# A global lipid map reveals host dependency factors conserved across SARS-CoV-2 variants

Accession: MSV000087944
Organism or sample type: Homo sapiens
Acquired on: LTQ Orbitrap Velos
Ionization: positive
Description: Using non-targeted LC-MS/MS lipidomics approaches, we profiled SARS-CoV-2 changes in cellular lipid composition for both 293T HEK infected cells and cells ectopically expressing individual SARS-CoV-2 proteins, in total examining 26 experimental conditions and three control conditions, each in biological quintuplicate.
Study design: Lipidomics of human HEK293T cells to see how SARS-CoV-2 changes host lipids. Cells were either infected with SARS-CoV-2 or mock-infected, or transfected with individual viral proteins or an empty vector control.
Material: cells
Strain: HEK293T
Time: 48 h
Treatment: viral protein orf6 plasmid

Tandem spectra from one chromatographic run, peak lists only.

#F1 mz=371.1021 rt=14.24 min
|m/z|RelativeIntensity|
|:---|:---|
|91.0572|337|
|111.0442|104|
|120.1186|106|
|129.0544|111|
|174.9344|137|
|216.8235|94|
|269.8818|98|
|270.0445|92|
|285.0102|1000|
|302.0546|103|
|310.3098|110|
|355.0705|618|
|358.2595|169|
|362.1440|117|

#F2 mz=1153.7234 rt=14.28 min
|m/z|RelativeIntensity|
|:---|:---|
|689.3525|891|
|760.7897|861|
|797.5132|601|
|844.9787|553|
|900.8868|851|
|915.6525|569|
|950.8177|479|
|968.0044|970|
|1010.3638|1000|
|1027.3429|639|
|1068.3812|553|
|1095.6129|693|
|1109.8569|714|
|1137.5649|794|

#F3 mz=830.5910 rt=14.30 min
|m/z|RelativeIntensity|
|:---|:---|
|221.1179|178|
|570.5356|736|
|571.5978|1000|
|576.0795|207|
|623.5982|178|
|645.5744|533|
|646.5828|169|
|679.6934|232|
|743.4829|406|
|748.5552|216|
|769.9674|290|
|771.7027|176|
|772.7072|193|
|812.3895|488|

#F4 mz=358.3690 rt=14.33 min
|m/z|RelativeIntensity|
|:---|:---|
|88.0650|130|
|115.1235|82|
|191.1815|98|
|234.2093|64|
|245.7309|144|
|268.3249|495|
|283.2921|90|
|284.2873|211|
|294.1899|114|
|298.0614|414|
|314.1688|88|
|339.4183|849|
|341.3909|354|
|358.3727|1000|

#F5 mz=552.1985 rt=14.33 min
|m/z|RelativeIntensity|
|:---|:---|
|94.0530|656|
|99.0682|535|
|162.1734|589|
|227.0874|593|
|268.2647|1000|
|276.9196|683|
|279.9395|592|
|308.1451|656|
|311.0915|711|
|318.2878|631|
|319.1398|688|
|412.2879|680|
|456.2610|675|
|467.0735|660|

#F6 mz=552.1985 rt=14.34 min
|m/z|RelativeIntensity|
|:---|:---|
|187.0192|136|
|239.0847|161|
|268.2903|490|
|283.3277|169|
|285.2762|176|
|311.3709|1000|
|371.0954|787|
|445.2939|293|
|496.4202|292|
|507.8250|143|
|521.8925|283|
|533.6165|136|
|534.5555|497|
|535.5205|894|

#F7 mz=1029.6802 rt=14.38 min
|m/z|RelativeIntensity|
|:---|:---|
|546.1088|489|
|719.0330|582|
|751.3181|580|
|798.8521|638|
|889.4532|854|
|909.4877|446|
|944.5069|473|
|945.3178|468|
|946.9464|638|
|961.6221|541|
|969.5308|1000|
|971.2548|482|
|997.4781|461|
|1011.8316|451|

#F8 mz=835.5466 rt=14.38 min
|m/z|RelativeIntensity|
|:---|:---|
|265.9337|1000|
|570.5380|533|
|592.5710|76|
|650.4799|42|
|690.5492|178|
|737.5681|65|

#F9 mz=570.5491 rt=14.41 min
|m/z|RelativeIntensity|
|:---|:---|
|121.0764|70|
|135.1346|101|
|137.1517|69|
|149.0025|106|
|151.0348|79|
|207.1558|52|
|225.1602|568|
|254.2808|187|
|272.2257|1000|
|328.3270|109|
|496.5569|88|
|514.5659|55|
|553.4962|212|
|570.5499|108|

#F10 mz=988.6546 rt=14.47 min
|m/z|RelativeIntensity|
|:---|:---|
|469.2213|331|
|525.3796|152|
|563.3591|78|
|581.3681|161|
|633.9879|236|
|635.1974|1000|
|690.6979|252|
|691.4473|285|
|731.5219|101|
|746.3440|292|
|747.2914|151|
|903.6397|174|
|906.4512|84|
|944.8461|83|

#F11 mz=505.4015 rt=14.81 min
|m/z|RelativeIntensity|
|:---|:---|
|167.9704|159|
|177.0232|219|
|191.2354|156|
|197.0999|181|
|361.2418|177|
|368.9961|290|
|370.8090|390|
|379.4114|182|
|417.4878|166|
|445.3909|405|
|478.4386|153|
|487.2747|628|
|488.1857|1000|
|496.8454|780|

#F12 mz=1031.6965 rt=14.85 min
|m/z|RelativeIntensity|
|:---|:---|
|589.4986|666|
|597.4706|463|
|683.6183|599|
|903.5297|287|
|932.0037|231|
|946.6658|378|
|949.3742|295|
|969.4670|305|
|970.5146|701|
|971.6301|1000|
|974.1661|257|
|985.3668|455|
|990.9749|229|
|1014.7271|682|

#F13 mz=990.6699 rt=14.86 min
|m/z|RelativeIntensity|
|:---|:---|
|471.1995|380|
|527.2977|221|
|563.2721|92|
|583.3572|281|
|635.1807|86|
|636.2311|172|
|637.1896|1000|
|692.0408|174|
|693.1674|667|
|695.4267|70|
|731.5320|85|
|748.0399|67|
|749.1960|301|
|805.3453|65|

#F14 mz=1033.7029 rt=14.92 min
|m/z|RelativeIntensity|
|:---|:---|
|559.5190|277|
|601.5260|289|
|690.5977|258|
|717.5914|450|
|783.6520|249|
|871.5864|316|
|889.5612|295|
|959.5027|347|
|973.4748|1000|
|974.0951|392|
|975.5270|253|
|1002.8085|305|
|1014.8353|281|
|1016.9731|332|

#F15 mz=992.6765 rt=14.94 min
|m/z|RelativeIntensity|
|:---|:---|
|471.2178|179|
|472.2371|332|
|473.3061|166|
|528.3887|186|
|585.5123|174|
|637.0818|629|
|638.3102|1000|
|639.3447|588|
|693.3570|269|
|694.3932|775|
|695.3427|448|
|748.8829|239|
|749.9210|271|
|750.6414|263|

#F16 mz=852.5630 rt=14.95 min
|m/z|RelativeIntensity|
|:---|:---|
|184.0743|690|
|275.7182|66|
|286.9921|1000|
|305.0021|104|
|395.1645|69|
|417.0945|61|
|435.1858|60|
|626.0070|66|
|669.7335|62|
|706.0587|62|
|765.4474|301|
|811.1010|61|
|834.4146|58|
|844.0327|61|

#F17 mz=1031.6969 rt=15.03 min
|m/z|RelativeIntensity|
|:---|:---|
|657.3661|413|
|663.4286|454|
|688.5113|314|
|703.5476|268|
|742.7631|242|
|841.7690|327|
|855.4348|437|
|879.6218|734|
|950.4324|269|
|957.5319|268|
|963.5925|481|
|973.4903|316|
|985.7772|342|
|1013.7725|1000|

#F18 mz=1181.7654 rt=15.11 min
|m/z|RelativeIntensity|
|:---|:---|
|793.6164|333|
|897.5392|245|
|898.5846|266|
|900.2768|194|
|903.7322|445|
|925.7841|399|
|926.9167|208|
|987.3860|204|
|1099.4104|193|
|1136.6560|185|
|1153.6927|191|
|1158.7825|330|
|1164.0435|1000|
|1164.7090|240|

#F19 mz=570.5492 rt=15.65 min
|m/z|RelativeIntensity|
|:---|:---|
|123.0938|61|
|135.1124|86|
|149.1354|63|
|151.1006|50|
|207.1882|43|
|225.2422|411|
|272.3341|1000|
|496.5873|106|

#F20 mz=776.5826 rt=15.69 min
|m/z|RelativeIntensity|
|:---|:---|
|184.0059|384|
|504.3508|518|
|521.6888|55|
|522.3509|1000|
|717.4540|130|
|758.5364|79|

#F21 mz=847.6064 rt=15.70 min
|m/z|RelativeIntensity|
|:---|:---|
|459.3015|346|
|471.1083|159|
|507.2880|241|
|509.3181|1000|
|575.6418|167|
|583.2964|166|
|604.6470|168|
|765.5442|263|
|789.4943|199|
|790.5113|179|
|828.0019|271|
|829.7521|325|
|830.8585|159|
|847.6154|397|

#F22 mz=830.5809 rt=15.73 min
|m/z|RelativeIntensity|
|:---|:---|
|184.0461|57|
|465.2720|56|
|477.3466|60|
|570.6972|165|
|571.6089|180|
|707.3550|65|
|743.6078|1000|
|745.7683|65|
|749.3201|124|
|770.5645|76|
|771.7725|89|
|811.6678|103|
|812.7684|128|
|813.5594|89|

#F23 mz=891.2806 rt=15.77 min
|m/z|RelativeIntensity|
|:---|:---|
|142.9485|89|
|190.1445|57|
|265.0086|46|
|283.0201|1000|
|302.9645|206|
|401.2466|81|
|463.2202|147|
|464.2240|75|
|609.5259|135|
|631.0215|51|
|631.5087|86|
|649.5190|99|
|745.4779|489|
|746.4833|462|

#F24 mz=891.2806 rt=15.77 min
|m/z|RelativeIntensity|
|:---|:---|
|282.9580|187|
|302.9542|81|
|609.5115|516|
|631.5160|538|
|649.5223|91|
|745.4819|1000|
|746.4494|426|

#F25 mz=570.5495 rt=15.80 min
|m/z|RelativeIntensity|
|:---|:---|
|121.1008|56|
|123.1190|65|
|135.0742|108|
|137.0523|59|
|149.0863|58|
|172.2221|40|
|207.2585|52|
|225.1873|479|
|254.2797|251|
|272.2927|1000|
|328.3287|143|
|496.5482|110|

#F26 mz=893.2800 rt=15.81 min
|m/z|RelativeIntensity|
|:---|:---|
|120.9665|99|
|168.0277|233|
|265.0081|82|
|266.0046|850|
|283.0201|1000|
|284.0240|146|
|285.0271|100|
|529.6216|61|
|552.6328|57|
|610.5373|81|
|628.5384|98|
|632.5156|107|
|649.5202|82|
|650.5287|128|

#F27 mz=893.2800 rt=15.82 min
|m/z|RelativeIntensity|
|:---|:---|
|265.9656|823|
|282.9848|509|
|609.6716|195|
|610.5774|958|
|611.5825|285|
|627.6873|291|
|628.7241|214|
|631.6189|261|
|632.5038|1000|
|633.4847|292|
|649.5948|356|
|650.6699|457|
|747.6212|283|
|794.6536|170|

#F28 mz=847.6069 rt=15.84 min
|m/z|RelativeIntensity|
|:---|:---|
|221.9393|281|
|282.9630|491|
|459.3612|337|
|462.4309|401|
|505.2676|266|
|509.4278|402|
|564.7111|488|
|662.8225|351|
|674.4863|267|
|746.5687|331|
|787.5861|605|
|789.5021|1000|
|811.6861|294|
|829.8272|543|

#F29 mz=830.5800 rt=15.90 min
|m/z|RelativeIntensity|
|:---|:---|
|184.1105|95|
|266.1382|101|
|524.7566|56|
|570.7065|225|
|571.6524|80|
|575.6168|151|
|645.6519|119|
|743.5715|1000|
|744.5433|118|
|748.7842|49|
|756.4504|89|
|771.7094|236|
|772.6577|789|
|812.6727|161|

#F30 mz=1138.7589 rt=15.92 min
|m/z|RelativeIntensity|
|:---|:---|
|163.1136|95|
|205.1245|78|
|219.1756|599|
|286.9925|63|
|415.1768|156|
|471.2423|101|
|527.3064|106|
|563.2303|1000|
|619.2915|701|
|675.3558|771|
|711.2875|92|
|731.4185|883|
|787.4814|297|
|843.5413|325|

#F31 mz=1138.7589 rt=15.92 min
|m/z|RelativeIntensity|
|:---|:---|
|563.1728|386|
|619.2755|431|
|675.3494|607|
|728.3256|238|
|729.2188|1000|
|731.4076|840|
|783.5389|149|
|784.6957|418|
|785.3044|823|
|787.4283|205|
|840.5102|325|
|841.3674|620|
|843.5794|162|
|897.3517|271|

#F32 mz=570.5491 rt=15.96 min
|m/z|RelativeIntensity|
|:---|:---|
|121.0832|67|
|123.1388|53|
|135.0287|113|
|149.1697|78|
|158.1382|44|
|172.2133|48|
|207.1831|54|
|225.1752|462|
|254.2775|237|
|271.3048|44|
|272.2790|1000|
|496.5709|114|
|553.4322|51|

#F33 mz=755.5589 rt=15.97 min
|m/z|RelativeIntensity|
|:---|:---|
|184.0740|1000|
|185.0778|123|
|225.2221|80|
|272.2985|63|
|299.2596|61|
|359.3302|45|
|570.5486|813|

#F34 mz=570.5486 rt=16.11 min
|m/z|RelativeIntensity|
|:---|:---|
|121.1507|130|
|123.0692|142|
|135.1410|272|
|139.1772|42|
|149.1451|142|
|150.1813|41|
|151.1875|75|
|163.1837|51|
|173.2157|44|
|187.2272|44|
|225.2400|1000|
|283.3114|49|
|496.5515|334|
|514.6686|50|

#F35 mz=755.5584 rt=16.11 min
|m/z|RelativeIntensity|
|:---|:---|
|184.0742|1000|
|185.0780|133|
|272.2978|41|
|514.4609|63|
|570.5493|395|
|638.4561|77|

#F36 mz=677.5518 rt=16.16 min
|m/z|RelativeIntensity|
|:---|:---|
|184.0740|1000|
|185.0776|288|
|186.0784|117|

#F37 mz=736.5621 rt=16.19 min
|m/z|RelativeIntensity|
|:---|:---|
|184.0047|528|
|595.4739|1000|
|677.4217|47|
|678.5957|228|
|706.8004|47|
|718.5206|747|
|719.4759|125|

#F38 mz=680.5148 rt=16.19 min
|m/z|RelativeIntensity|
|:---|:---|
|184.0742|1000|
|185.0778|302|
|186.0786|141|

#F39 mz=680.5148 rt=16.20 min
|m/z|RelativeIntensity|
|:---|:---|
|184.0397|1000|
|185.0557|260|
|186.0537|106|
|662.5762|46|

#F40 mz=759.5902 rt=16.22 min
|m/z|RelativeIntensity|
|:---|:---|
|178.0605|224|
|307.2865|281|
|430.1908|377|
|431.4374|191|
|433.1074|234|
|504.2202|654|
|587.6418|429|
|618.5087|176|
|629.7743|248|
|697.6437|520|
|699.5714|323|
|700.5609|614|
|701.6448|1000|
|741.6367|701|

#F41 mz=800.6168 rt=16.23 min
|m/z|RelativeIntensity|
|:---|:---|
|146.9823|572|
|184.0739|253|
|423.1898|59|
|459.2480|76|
|460.2521|102|
|461.2563|95|
|570.5464|63|
|595.4745|205|
|614.0714|48|
|616.5055|73|
|617.4554|1000|
|712.4896|428|
|713.4948|463|
|741.4427|144|

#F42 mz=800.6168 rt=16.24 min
|m/z|RelativeIntensity|
|:---|:---|
|459.2255|44|
|460.3152|109|
|461.2990|96|
|570.7130|56|
|617.5159|128|
|712.5156|352|
|713.6140|181|
|740.7793|119|
|741.5268|1000|

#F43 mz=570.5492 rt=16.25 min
|m/z|RelativeIntensity|
|:---|:---|
|121.1318|44|
|123.1323|43|
|135.1032|72|
|225.2351|389|
|254.3195|218|
|271.3038|41|
|272.3157|1000|
|328.3849|115|
|496.5877|94|

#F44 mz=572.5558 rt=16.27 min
|m/z|RelativeIntensity|
|:---|:---|
|123.0494|97|
|135.0734|101|
|225.1959|359|
|226.2040|331|
|227.2461|100|
|254.3064|176|
|255.2556|191|
|272.3116|731|
|273.3084|1000|
|274.3181|234|
|328.3643|87|
|329.3472|135|
|497.5514|130|
|498.5970|127|

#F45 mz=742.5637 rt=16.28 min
|m/z|RelativeIntensity|
|:---|:---|
|184.0343|897|
|570.5824|136|
|618.6215|128|
|682.0778|41|
|683.5472|1000|

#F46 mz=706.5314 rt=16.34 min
|m/z|RelativeIntensity|
|:---|:---|
|184.0741|1000|
|185.0777|273|
|186.0785|126|

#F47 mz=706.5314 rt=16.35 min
|m/z|RelativeIntensity|
|:---|:---|
|184.0648|1000|
|185.0701|289|
|186.0609|128|

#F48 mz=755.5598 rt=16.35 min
|m/z|RelativeIntensity|
|:---|:---|
|184.0739|1000|
|185.0773|114|
|570.5490|237|

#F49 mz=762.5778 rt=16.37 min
|m/z|RelativeIntensity|
|:---|:---|
|114.0276|54|
|171.1122|45|
|184.0739|1000|
|262.2151|46|
|357.1997|51|
|384.8342|51|
|463.9222|44|
|498.1702|51|
|530.5087|43|
|550.3339|76|
|641.7205|46|
|650.0250|62|
|740.9048|47|

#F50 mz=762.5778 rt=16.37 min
|m/z|RelativeIntensity|
|:---|:---|
|184.0146|515|
|452.3398|64|
|550.3442|238|
|562.9937|48|
|563.6122|166|
|576.5989|60|
|577.5622|312|
|603.6516|45|
|620.9796|140|
|621.6740|1000|
|687.8451|51|
|703.6291|140|
|704.5311|498|
|727.3441|48|

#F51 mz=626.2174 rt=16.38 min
|m/z|RelativeIntensity|
|:---|:---|
|95.0858|47|
|109.1022|62|
|149.0462|75|
|223.0638|387|
|281.0503|179|
|285.0107|310|
|297.0860|76|
|299.0627|431|
|323.9642|61|
|341.0222|92|
|341.3099|51|
|355.0706|1000|
|359.0299|242|
|371.1052|125|

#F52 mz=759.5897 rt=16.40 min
|m/z|RelativeIntensity|
|:---|:---|
|184.0562|261|
|429.2676|164|
|447.4066|311|
|504.1560|185|
|505.1987|202|
|569.8157|130|
|574.4122|312|
|576.5949|170|
|635.5502|232|
|700.5101|1000|
|701.5350|266|
|716.5255|376|
|741.5854|235|
|750.4594|178|

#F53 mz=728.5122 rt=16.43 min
|m/z|RelativeIntensity|
|:---|:---|
|146.9825|1000|
|147.9860|95|
|148.9868|104|
|184.0742|843|
|521.4569|46|
|522.4620|122|
|523.4651|409|
|543.4412|77|
|544.4429|180|
|545.4470|559|
|669.4396|277|
|728.5105|211|

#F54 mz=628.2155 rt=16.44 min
|m/z|RelativeIntensity|
|:---|:---|
|265.3028|141|
|271.2097|143|
|289.2789|85|
|339.2787|1000|
|340.3537|158|
|345.3611|403|
|357.0666|154|
|371.1573|178|
|372.2276|188|
|373.0750|367|
|445.1934|71|
|447.1341|323|
|521.0416|70|
|610.6105|88|

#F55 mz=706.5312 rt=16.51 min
|m/z|RelativeIntensity|
|:---|:---|
|184.0739|1000|
|185.0775|269|
|186.0783|127|

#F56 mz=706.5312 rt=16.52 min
|m/z|RelativeIntensity|
|:---|:---|
|184.0336|1000|
|185.0397|303|
|186.0061|132|

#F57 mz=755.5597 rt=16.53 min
|m/z|RelativeIntensity|
|:---|:---|
|184.0740|1000|
|185.0780|131|
|570.5501|205|

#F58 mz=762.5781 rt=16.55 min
|m/z|RelativeIntensity|
|:---|:---|
|184.0741|1000|
|337.2743|68|
|621.4922|107|

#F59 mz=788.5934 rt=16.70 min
|m/z|RelativeIntensity|
|:---|:---|
|164.1762|57|
|172.9922|57|
|184.0742|1000|
|185.0786|108|
|198.9747|67|
|256.0801|60|
|309.3633|63|
|315.7531|71|
|441.3748|57|
|578.2446|61|
|603.5381|103|
|619.7283|64|
|646.2767|59|
|741.3710|87|

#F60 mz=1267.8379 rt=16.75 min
|m/z|RelativeIntensity|
|:---|:---|
|523.3978|573|
|819.5485|224|
|827.8090|223|
|881.7149|238|
|905.5179|169|
|929.2977|301|
|931.8574|262|
|985.5098|666|
|1041.0403|1000|
|1041.7941|722|
|1097.7865|944|
|1153.4443|415|
|1209.9033|198|
|1258.4515|312|

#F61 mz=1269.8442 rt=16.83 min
|m/z|RelativeIntensity|
|:---|:---|
|649.2449|335|
|728.5053|393|
|819.4200|375|
|913.5491|303|
|930.6142|498|
|968.6411|412|
|986.5317|1000|
|1041.2401|411|
|1043.1544|441|
|1045.0898|353|
|1097.4702|340|
|1098.7369|422|
|1099.9320|404|
|1252.8809|346|

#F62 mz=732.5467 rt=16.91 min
|m/z|RelativeIntensity|
|:---|:---|
|184.0090|1000|
|185.0208|271|
|186.0254|110|

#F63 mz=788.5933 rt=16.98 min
|m/z|RelativeIntensity|
|:---|:---|
|184.1464|442|
|462.4326|48|
|503.5656|54|
|521.3432|48|
|589.6570|53|
|601.6514|74|
|603.5648|628|
|647.6586|427|
|706.6127|150|
|729.1202|92|
|730.4788|1000|
|770.7317|268|
|771.6788|103|
|788.5970|314|

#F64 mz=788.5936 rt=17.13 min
|m/z|RelativeIntensity|
|:---|:---|
|184.1017|67|
|603.5773|1000|
|604.3450|42|
|647.5297|147|
|730.0635|54|
|730.7037|225|

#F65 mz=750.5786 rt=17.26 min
|m/z|RelativeIntensity|
|:---|:---|
|184.1307|219|
|184.9545|56|
|186.0936|61|
|224.0257|63|
|438.4026|98|
|496.4280|62|
|497.4793|51|
|498.3192|67|
|577.5961|59|
|609.5633|665|
|690.2830|78|
|691.7493|169|
|692.6801|1000|
|694.8723|51|

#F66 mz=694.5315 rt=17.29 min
|m/z|RelativeIntensity|
|:---|:---|
|184.0740|1000|
|185.0776|288|
|186.0783|130|

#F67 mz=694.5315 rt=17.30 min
|m/z|RelativeIntensity|
|:---|:---|
|184.0172|1000|
|185.0300|307|
|186.0529|130|

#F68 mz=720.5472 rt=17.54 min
|m/z|RelativeIntensity|
|:---|:---|
|184.0741|1000|
|185.0777|258|
|186.0784|113|
|720.5466|101|

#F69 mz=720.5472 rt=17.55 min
|m/z|RelativeIntensity|
|:---|:---|
|184.0409|1000|
|185.0372|289|
|186.0430|115|
|596.6268|50|

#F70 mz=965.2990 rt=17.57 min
|m/z|RelativeIntensity|
|:---|:---|
|655.1028|44|
|728.9600|43|
|741.5459|63|
|802.7637|48|
|904.6140|67|
|905.7069|131|
|907.4996|1000|
|946.9327|68|
|947.8950|52|

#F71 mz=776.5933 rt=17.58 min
|m/z|RelativeIntensity|
|:---|:---|
|184.1471|222|
|429.4138|40|
|437.2888|63|
|463.4449|43|
|577.6121|1000|
|591.5403|453|
|603.6977|81|
|635.6691|74|
|716.8953|49|
|717.5694|133|
|718.6556|313|
|733.6082|77|

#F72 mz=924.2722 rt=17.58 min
|m/z|RelativeIntensity|
|:---|:---|
|283.0101|1000|
|303.1057|506|
|465.4166|143|
|505.4979|215|
|620.9390|141|
|640.3774|154|
|641.7981|334|
|661.2220|115|
|663.6674|778|
|664.7732|957|
|681.6707|188|
|686.5275|136|
|888.5992|144|
|892.5908|119|

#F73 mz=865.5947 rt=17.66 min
|m/z|RelativeIntensity|
|:---|:---|
|583.3066|57|
|679.3740|149|
|680.6239|1000|
|780.6987|165|
|821.3719|44|
|823.6680|43|
|847.5673|62|

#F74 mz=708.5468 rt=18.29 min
|m/z|RelativeIntensity|
|:---|:---|
|184.0741|1000|
|185.0777|270|
|186.0784|115|

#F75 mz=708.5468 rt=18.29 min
|m/z|RelativeIntensity|
|:---|:---|
|184.0253|1000|
|185.0039|267|
|186.0093|136|

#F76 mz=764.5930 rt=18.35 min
|m/z|RelativeIntensity|
|:---|:---|
|184.0517|55|
|623.5297|1000|
|706.5409|250|
|746.5901|128|

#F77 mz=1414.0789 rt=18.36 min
|m/z|RelativeIntensity|
|:---|:---|
|705.9183|53|
|706.6339|596|
|707.6261|1000|
|708.5858|524|
|720.5916|89|
|721.6177|134|
|722.7322|73|
|890.7704|70|
|1354.9785|67|

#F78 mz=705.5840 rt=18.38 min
|m/z|RelativeIntensity|
|:---|:---|
|184.0739|1000|
|185.0775|255|
|186.0783|104|

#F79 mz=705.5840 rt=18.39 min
|m/z|RelativeIntensity|
|:---|:---|
|184.0766|1000|
|185.1274|314|
|186.1824|145|
|687.7399|194|

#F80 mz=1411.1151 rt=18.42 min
|m/z|RelativeIntensity|
|:---|:---|
|703.4822|318|
|704.5724|519|
|705.5573|207|
|706.5912|287|
|707.5634|709|
|708.5397|335|
|720.6484|43|
|721.6324|74|
|889.5685|446|
|890.6123|1000|
|891.5809|592|

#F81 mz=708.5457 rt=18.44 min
|m/z|RelativeIntensity|
|:---|:---|
|184.0741|1000|
|185.0777|273|
|186.0785|117|

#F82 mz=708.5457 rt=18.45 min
|m/z|RelativeIntensity|
|:---|:---|
|184.0130|1000|
|185.0018|338|
|185.9995|159|

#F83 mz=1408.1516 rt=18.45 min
|m/z|RelativeIntensity|
|:---|:---|
|703.6708|780|
|704.6451|1000|
|705.7324|595|
|886.0485|103|
|886.7732|388|
|887.6978|824|
|888.7393|355|

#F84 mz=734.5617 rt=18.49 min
|m/z|RelativeIntensity|
|:---|:---|
|184.0081|1000|
|185.0077|252|
|186.0275|100|

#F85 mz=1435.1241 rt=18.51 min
|m/z|RelativeIntensity|
|:---|:---|
|703.5274|548|
|732.5157|779|
|746.6641|90|
|915.5525|1000|

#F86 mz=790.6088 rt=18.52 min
|m/z|RelativeIntensity|
|:---|:---|
|184.0485|657|
|262.3278|130|
|524.4364|44|
|591.7249|70|
|603.6890|75|
|604.6734|53|
|605.6611|389|
|610.7439|205|
|628.7168|78|
|649.6349|1000|
|730.6318|43|
|732.6385|538|

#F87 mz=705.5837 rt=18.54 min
|m/z|RelativeIntensity|
|:---|:---|
|184.0740|1000|
|185.0777|315|
|186.0784|119|

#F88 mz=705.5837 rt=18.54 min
|m/z|RelativeIntensity|
|:---|:---|
|184.0711|1000|
|185.0849|299|
|186.0901|158|
|687.7030|180|

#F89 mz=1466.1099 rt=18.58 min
|m/z|RelativeIntensity|
|:---|:---|
|732.5974|601|
|733.6062|1000|
|734.5955|550|
|746.6034|78|
|747.6140|130|
|748.6324|77|
|916.7233|50|
|1407.1866|66|

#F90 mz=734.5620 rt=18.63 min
|m/z|RelativeIntensity|
|:---|:---|
|184.0898|1000|
|185.0859|266|
|186.0983|110|

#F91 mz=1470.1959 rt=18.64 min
|m/z|RelativeIntensity|
|:---|:---|
|732.5681|882|
|738.6230|667|
|746.6226|95|
|914.1799|51|
|915.6060|1000|
